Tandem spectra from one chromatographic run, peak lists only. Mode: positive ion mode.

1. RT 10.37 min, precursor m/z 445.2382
191.095:9 228.197:6 241.101:6 389.713:7 399.236:7 400.235:9 443.247:5 443.283:8 443.325:10 445.241:100

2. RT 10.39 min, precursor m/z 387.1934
170.998:28 209.148:24 226.148:30 226.217:32 237.144:18 283.274:28 341.196:100 385.208:17 385.248:72 385.361:49

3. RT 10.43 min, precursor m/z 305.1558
126.126:7 158.974:13 275.027:9 279.168:12 303.100:10 303.142:6 303.314:8 305.156:100

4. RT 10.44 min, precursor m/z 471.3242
205.043:5 243.015:6 318.787:4 330.810:9 415.796:4 428.994:4 430.996:4 468.345:5 469.364:5 471.326:100

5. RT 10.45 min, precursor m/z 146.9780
120.977:4 123.944:11 123.964:100 124.960:4 133.950:5 146.980:35

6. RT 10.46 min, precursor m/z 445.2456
165.088:7 320.368:7 353.186:9 371.214:7 399.231:29 400.238:8 443.292:34 443.334:12 443.377:7 445.241:100

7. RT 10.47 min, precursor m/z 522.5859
89.057:55 203.162:71 255.207:69 285.339:100 403.247:69 461.445:43 477.130:61 479.324:94 507.368:65 520.571:73

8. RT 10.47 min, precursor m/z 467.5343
99.114:10 207.020:9 239.152:9 242.288:15 279.236:11 280.861:11 400.425:10 449.336:10 465.244:17 467.532:100

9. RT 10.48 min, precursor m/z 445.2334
125.095:38 165.088:41 193.085:34 388.212:38 399.237:100 429.333:28 439.807:29 443.251:71 443.298:84 443.328:79

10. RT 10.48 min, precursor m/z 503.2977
172.137:38 259.128:35 277.214:22 457.275:74 458.272:73 466.397:27 479.935:36 483.323:26 501.330:100 501.385:78

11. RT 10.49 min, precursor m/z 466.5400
89.061:12 95.009:8 109.101:6 115.074:5 214.251:5 239.158:9 347.221:5 355.213:6 407.245:7 466.535:100

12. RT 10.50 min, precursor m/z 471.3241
115.962:61 119.083:88 133.088:83 160.991:51 212.241:66 326.165:68 388.160:56 453.302:71 468.229:73 469.298:100

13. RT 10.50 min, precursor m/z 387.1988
273.166:4 283.136:4 285.749:5 316.124:8 341.137:7 341.200:16 382.674:4 385.257:35 387.197:100

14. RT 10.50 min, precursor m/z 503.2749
100.043:4 266.158:7 457.280:20 458.265:4 500.215:9 500.354:7 501.179:8 501.335:12 501.521:6 503.279:100

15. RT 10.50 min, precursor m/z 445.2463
180.099:8 187.037:6 199.037:7 284.036:8 345.182:7 357.194:9 399.230:18 430.288:7 443.297:24 445.243:100

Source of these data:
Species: Homo sapiens
MS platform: maXis
Study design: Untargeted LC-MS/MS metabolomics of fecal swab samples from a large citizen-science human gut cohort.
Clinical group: healthy
Extract: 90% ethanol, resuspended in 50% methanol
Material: feces
Project: AmericanGut3K dataset
MassIVE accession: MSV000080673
